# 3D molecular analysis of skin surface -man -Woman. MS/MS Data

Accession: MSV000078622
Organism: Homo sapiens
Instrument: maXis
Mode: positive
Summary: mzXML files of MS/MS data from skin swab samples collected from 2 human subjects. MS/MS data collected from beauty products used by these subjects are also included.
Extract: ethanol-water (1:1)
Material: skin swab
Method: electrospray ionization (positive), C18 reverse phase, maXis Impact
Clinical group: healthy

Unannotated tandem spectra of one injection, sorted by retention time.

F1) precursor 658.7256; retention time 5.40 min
656.818 34
656.344 29
655.360 25
639.443 21
638.326 22
625.342 19
624.336 22
623.333 68
605.351 22
595.886 27
574.300 21
565.280 20
559.297 22
512.111 26
507.160 21
492.971 22
453.285 29
449.729 27
433.352 22
417.194 22
414.110 38
404.793 24
397.222 21
387.170 19
371.249 38
310.232 100
296.147 23
289.091 31
227.128 22
226.882 23
225.024 27
173.040 32
158.908 31
125.114 37
117.070 27
97.106 18

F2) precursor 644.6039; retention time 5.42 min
642.355 70
642.290 51
641.875 100
641.720 55
641.322 44
621.204 39
618.034 43
611.847 57
603.156 53
592.162 55
586.159 40
579.975 56
578.855 52
577.108 53
553.230 51
551.051 62
527.925 60
524.118 48
487.253 61
471.236 47
461.324 39
452.232 58
444.924 40
417.255 58
413.261 40
381.013 53
313.126 49
294.930 66
288.162 45
265.168 42
213.113 73
199.184 52
177.089 52
123.886 48

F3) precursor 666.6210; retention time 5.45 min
664.908 96
664.388 87
663.870 85
657.390 58
653.457 58
630.353 87
624.949 62
617.426 58
613.403 63
606.101 71
575.985 88
551.336 69
547.320 85
540.304 73
538.252 71
532.851 56
523.299 85
445.155 75
443.259 71
438.167 65
424.898 65
418.272 54
414.281 92
400.948 58
399.069 54
368.196 88
345.233 65
343.110 81
323.073 67
300.064 81
252.207 100
199.174 92
170.916 65
167.103 75
156.987 83
113.984 77

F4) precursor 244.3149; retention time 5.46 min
242.286 59
242.075 73
239.278 61
232.042 17
229.015 30
228.198 56
227.200 49
227.167 52
226.214 41
209.140 41
201.152 46
194.144 31
183.177 100
182.785 37
182.185 61
180.128 73
178.995 48
171.124 63
164.959 56
161.983 61
148.094 52
109.103 59
105.069 59
99.966 53
76.898 59

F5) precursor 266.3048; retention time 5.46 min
264.248 58
227.074 37
215.095 88
208.163 37
191.933 79
177.004 75
175.148 98
169.048 100
151.036 35
149.132 90
142.996 85
102.048 73
79.059 46

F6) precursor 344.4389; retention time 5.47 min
342.219 15
332.258 15
326.304 9
310.294 8
309.306 13
309.166 13
308.295 100
307.378 8
307.280 12
306.273 11
302.008 6
293.271 13
279.273 5
278.283 35
242.236 11
240.227 14
225.221 11
213.153 7
212.845 20
110.067 5

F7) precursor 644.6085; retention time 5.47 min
641.714 68
641.346 81
625.352 63
617.980 88
614.897 100
583.257 63
582.863 60
559.010 86
542.827 65
536.315 91
513.318 63
511.103 82
496.654 70
492.556 100
468.006 67
467.950 77
443.845 84
438.129 61
411.220 67
409.338 60
408.944 65
406.188 70
404.169 77
403.238 70
401.218 84
371.153 75
315.189 88
309.184 60
290.182 97
246.810 75
241.150 93
199.168 68
171.100 81
148.121 63
135.004 90
133.103 70

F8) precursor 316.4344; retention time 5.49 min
314.319 96
299.937 54
299.248 72
297.289 69
277.120 93
266.147 100
250.957 63
248.065 28
215.168 67
198.906 22
194.999 50
192.024 65
191.005 83
112.990 82

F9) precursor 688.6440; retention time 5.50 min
686.917 72
685.922 79
685.875 100
677.406 75
675.311 52
671.412 61
666.878 64
664.352 52
662.824 59
649.876 98
641.477 74
627.917 72
610.759 52
603.317 52
600.983 69
591.891 54
587.088 82
564.098 72
541.201 61
514.794 64
483.282 72
479.287 87
462.264 54
456.247 80
411.923 59
342.259 80
335.176 67
329.207 56
309.369 80
266.238 52
245.134 74
243.135 62
228.946 71
200.168 64
199.163 59
195.094 69

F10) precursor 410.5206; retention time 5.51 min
408.931 48
408.239 73
395.190 73
394.281 31
372.926 54
368.226 88
367.356 67
350.096 35
349.010 58
338.338 65
331.942 56
329.127 77
322.919 92
316.663 35
299.237 94
283.013 79
259.925 56
239.084 94
223.151 79
211.046 29
189.865 100
173.131 92
133.101 58
105.069 98

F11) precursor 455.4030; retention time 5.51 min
453.226 43
451.964 83
436.306 48
413.264 100
411.115 57
401.206 57
368.994 40
353.328 15
345.033 33
341.203 43
316.685 37
254.179 62
247.054 55
194.924 73
185.775 57
165.051 57
158.963 55
123.048 82
100.859 60

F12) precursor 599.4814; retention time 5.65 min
597.351 23
597.312 16
591.171 19
582.975 19
581.318 13
574.888 25
568.333 18
555.531 12
533.146 19
502.446 17
499.355 18
499.262 17
437.236 22
431.075 18
425.257 23
375.168 21
359.789 21
333.370 14
329.238 22
315.130 26
312.129 42
311.125 100
291.195 18
281.201 28
261.932 18
249.143 24
248.152 24
242.988 21
225.128 21
181.969 23
179.978 24
173.083 33
159.085 21
142.933 17

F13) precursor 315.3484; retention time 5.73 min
315.346 71
299.160 66
292.293 80
280.224 56
277.035 75
258.927 73
245.077 76
234.055 100
224.919 68
213.088 80
196.968 76
193.158 73
193.033 63
190.993 59
137.841 56
98.987 20
85.935 93

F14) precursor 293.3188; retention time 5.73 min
291.221 34
291.185 26
283.052 21
273.746 13
273.215 59
257.197 30
251.016 25
235.073 27
227.202 30
214.225 15
189.977 22
165.002 22
163.986 19
162.986 3
160.130 100
142.125 27
109.088 19
88.126 29

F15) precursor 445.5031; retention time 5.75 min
431.079 36
428.311 33
415.733 43
407.269 44
388.253 44
383.153 56
381.123 50
379.993 56
373.228 46
371.262 40
365.081 53
361.928 26
346.822 15
343.274 43
342.281 42
338.102 53
327.730 50
323.286 62
320.301 51
312.117 43
311.118 100
304.994 40
294.842 43
290.106 47
275.167 43
243.000 24
226.994 60
117.093 89

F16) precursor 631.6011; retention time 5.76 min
629.380 80
613.813 100
613.379 70
571.263 58
571.063 72
569.296 52
567.270 54
563.282 64
549.054 48
547.246 66
535.312 70
518.912 72
508.108 84
501.193 56
493.958 42
481.312 66
475.220 68
459.229 64
438.172 60
437.340 90
433.275 50
426.258 72
413.970 78
410.976 68
380.207 68
353.098 64
351.402 40
349.815 68
323.815 68
315.000 58
257.111 66
256.865 62
255.149 72
221.201 80
135.003 82

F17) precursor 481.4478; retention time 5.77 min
479.283 96
479.196 39
478.438 29
478.294 39
470.269 55
463.292 45
461.285 51
460.089 52
459.244 61
447.277 75
446.146 40
441.229 41
441.087 29
436.423 33
430.214 52
412.800 55
412.121 45
343.262 35
343.133 34
327.196 39
317.809 34
312.176 59
300.803 48
293.203 55
291.078 53
261.169 42
245.207 45
227.198 28
200.177 46
199.172 100

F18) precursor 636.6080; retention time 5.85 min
634.856 58
634.240 57
634.147 70
633.286 49
628.293 58
621.315 66
592.328 63
590.252 57
578.650 51
570.313 59
559.130 61
557.968 54
525.305 55
501.265 43
500.170 62
478.253 45
475.247 45
436.941 55
410.255 47
410.150 53
395.178 59
394.980 42
338.829 54
335.165 71
333.913 64
326.842 42
323.169 50
311.118 51
288.939 62
249.147 66
243.116 63
227.194 57
177.105 61
165.082 55
137.060 53
93.941 100

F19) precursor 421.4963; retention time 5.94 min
419.248 81
418.951 82
406.809 55
391.359 25
391.209 59
383.073 58
363.335 49
357.007 33
356.259 22
341.229 44
330.754 38
328.914 42
324.175 70
321.262 53
318.276 100
306.175 27
296.296 45
295.685 26
263.169 40
259.880 64
235.835 41
222.023 52
189.030 53
142.944 55
119.084 56

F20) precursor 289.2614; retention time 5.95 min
287.200 36
287.074 45
277.103 9
273.215 100
251.140 35
249.145 34
247.893 32
233.096 33
227.059 30
216.273 48
213.168 41
193.118 37
193.084 56
172.875 48
169.077 42
159.117 38
158.149 64
146.116 52

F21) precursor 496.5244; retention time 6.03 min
494.335 26
494.243 21
493.283 41
491.420 14
481.283 12
481.240 49
478.320 100
460.289 20
447.971 26
441.257 36
441.168 35
427.280 21
415.191 31
368.203 26
355.152 74
351.136 43
338.053 23
327.033 33
324.982 20
294.206 18
281.219 34
259.117 36
257.157 10
227.209 19
225.129 32
223.130 31
213.162 32
208.855 37
185.071 21
184.066 26
173.082 27
143.113 20
125.008 36
106.111 25
104.120 40
104.105 79

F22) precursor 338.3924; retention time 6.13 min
321.268 35
301.295 28
300.160 30
299.156 100
298.054 32
284.941 17
279.223 38
274.940 45
238.214 47
142.939 40
135.004 44
105.068 27

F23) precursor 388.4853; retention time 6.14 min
386.398 55
386.003 49
383.443 17
383.310 67
367.218 74
367.180 57
367.144 49
349.307 14
349.176 58
349.128 48
349.013 29
348.188 64
347.120 42
339.198 45
333.262 26
299.158 46
286.997 49
286.091 57
285.919 52
284.263 26
283.265 100
223.136 58
192.079 59
192.002 26
185.111 23
132.102 54
85.997 16

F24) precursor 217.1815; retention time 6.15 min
215.088 51
214.996 34
211.116 61
140.957 63
123.905 100
104.012 73
93.991 64

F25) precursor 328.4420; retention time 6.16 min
326.210 8
311.887 24
311.308 21
310.309 100
291.220 15
290.165 24
287.277 27
285.281 42
283.915 19
268.271 24
267.271 26
254.275 14
249.192 10
248.238 17
246.289 22
242.968 22
241.095 24
216.209 28
168.110 24
141.821 16
135.007 24
111.114 25

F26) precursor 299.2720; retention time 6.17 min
297.241 46
282.275 58
279.214 51
267.194 72
258.247 87
257.244 54
255.171 49
254.246 60
253.064 48
251.989 100
251.043 66
245.113 51
239.248 70
239.097 66
238.022 69
233.138 54
223.871 70
219.965 72
210.914 54
169.118 69
165.062 52
163.150 49
162.049 25
135.116 70
113.135 72
109.102 69
80.880 72

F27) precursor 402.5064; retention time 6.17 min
400.366 22
400.338 26
399.765 37
393.724 28
369.208 26
359.157 21
354.174 24
347.273 17
343.250 23
341.281 16
332.944 24
298.870 24
297.348 28
294.964 32
286.307 11
285.278 30
284.261 58
283.262 100
283.225 37
273.939 25
273.024 34
264.245 28
255.047 9
229.115 26
199.120 18
183.122 26
109.097 25
100.023 7
89.990 27

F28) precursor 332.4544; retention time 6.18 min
310.887 69
304.774 27
302.098 100
292.131 76
289.187 25
289.143 76
271.885 85
247.130 47
227.201 73
202.841 87
171.114 69
168.059 64
144.069 22
141.090 73
136.114 69
119.086 100
99.084 69

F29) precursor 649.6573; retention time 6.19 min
647.361 74
646.880 65
635.412 50
635.192 100
613.327 64
600.703 85
583.404 50
574.156 58
567.467 80
559.951 50
540.298 81
523.921 53
517.050 67
397.215 59
380.935 49
361.208 67
339.185 68
312.197 56
279.839 65
263.185 55
254.139 67
244.154 50
243.148 59
227.203 56
184.074 55
177.108 56
142.949 51
133.086 54
104.112 60

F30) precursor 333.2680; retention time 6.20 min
331.189 56
331.120 85
305.056 45
303.106 62
301.107 87
290.152 73
285.823 75
275.041 55
272.092 56
261.947 65
259.028 20
258.267 71
248.242 84
240.265 91
229.959 62
210.758 55
178.185 62
175.792 100
175.038 67
143.104 25
135.000 71
119.082 75
97.096 25
93.056 78

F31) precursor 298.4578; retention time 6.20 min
279.241 60
275.242 62
268.141 100
257.241 51
253.131 81
236.995 65
222.968 63
209.924 86
163.034 70
158.187 67
141.147 94
130.073 59

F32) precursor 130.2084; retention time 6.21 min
128.070 82
118.057 94
118.040 41
117.044 76
110.974 65
106.070 88
99.947 100

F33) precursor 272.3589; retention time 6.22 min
262.773 29
259.134 10
258.993 26
256.250 39
256.229 63
255.231 84
254.247 100
233.075 16
230.944 38
212.977 46
211.203 98
195.863 15
193.196 28
193.118 28
173.195 39
171.075 32
156.117 9
151.147 33
150.888 34
123.120 42
111.119 34

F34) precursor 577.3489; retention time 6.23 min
575.793 30
575.464 53
575.405 35
575.354 25
575.313 64
575.177 47
574.176 50
558.314 28
558.257 26
557.252 35
552.653 35
530.263 41
480.255 31
471.227 32
422.286 29
400.175 28
393.997 29
393.162 29
385.088 46
340.220 27
325.076 29
314.349 28
307.225 31
307.155 32
295.245 34
294.241 27
287.174 29
277.090 28
255.155 30
217.150 37
215.134 36
193.052 39
159.114 32
149.025 100

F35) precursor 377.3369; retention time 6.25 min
375.205 5
370.931 3
368.654 6
347.325 4
319.130 5
316.285 2
315.256 3
315.193 6
310.936 3
302.704 2
301.680 1
300.216 3
300.061 3
299.255 4
298.241 24
297.780 2
297.372 2
297.239 100
296.943 4
291.978 7
291.058 4
290.800 6
289.969 4
284.858 6
284.241 4
259.881 3
236.820 4
234.118 3
232.756 5
210.100 4
179.161 5
160.019 3
159.916 6
140.024 5
116.111 3
105.093 4

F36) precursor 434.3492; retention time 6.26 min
429.228 18
412.169 18
411.167 37
397.342 11
396.145 13
395.175 17
394.285 20
394.159 15
393.161 100
391.910 7
378.190 13
377.463 9
377.195 15
376.046 17
365.296 17
365.139 14
305.104 17
297.241 13
287.217 23
269.180 28
244.161 13
243.168 30
241.145 16
226.157 16
225.147 40
225.124 10
223.139 20
223.104 16
208.212 20
208.186 17
205.100 14
205.077 15
192.969 23
189.091 15
135.000 15
99.981 21

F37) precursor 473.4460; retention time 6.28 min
471.261 25
462.786 38
460.917 30
455.283 33
441.116 32
437.250 23
435.260 29
433.721 39
429.331 36
423.689 27
411.167 28
403.805 35
402.734 37
396.220 25
395.238 30
395.167 26
394.171 27
393.167 100
385.113 24
380.046 32
370.211 34
365.137 27
351.136 21
331.243 26
331.218 21
315.214 23
314.208 25
313.196 26
312.222 33
275.159 29
252.081 33
228.200 21
227.206 22
169.124 40
134.116 43
133.074 28

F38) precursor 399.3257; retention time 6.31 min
397.254 18
397.088 7
383.292 28
366.190 31
361.011 20
359.666 24
358.155 23
356.894 18
351.173 25
349.706 35
332.936 18
319.126 17
307.186 15
302.686 3
299.716 12
297.293 18
283.784 10
283.262 100
252.052 25
229.151 22
218.118 18
200.042 22
164.945 31
153.113 35
123.117 29
106.953 8

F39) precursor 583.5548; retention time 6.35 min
581.867 41
581.771 55
581.370 54
580.874 100
580.340 59
580.222 59
574.976 50
572.302 56
559.279 49
558.665 49
545.407 39
539.817 48
539.290 47
524.340 40
519.716 50
517.826 45
517.302 93
505.941 53
483.250 43
481.751 52
473.354 39
444.196 50
443.189 74
438.191 42
437.204 36
401.473 54
384.223 61
377.018 43
366.137 40
342.712 63
341.071 41
307.231 39
294.841 54
291.193 39
265.135 38
243.940 41

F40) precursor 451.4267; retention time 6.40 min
449.134 53
448.770 71
448.253 76
442.173 73
441.462 69
440.781 66
436.048 83
435.292 53
425.143 73
418.755 63
413.183 59
404.224 92
395.158 81
380.313 59
373.191 59
368.142 58
349.672 93
321.105 53
313.206 63
305.149 53
296.144 63
287.274 76
240.120 85
233.038 68
231.882 59
228.200 61
227.197 100
172.034 56
151.115 80
146.894 81
121.105 76
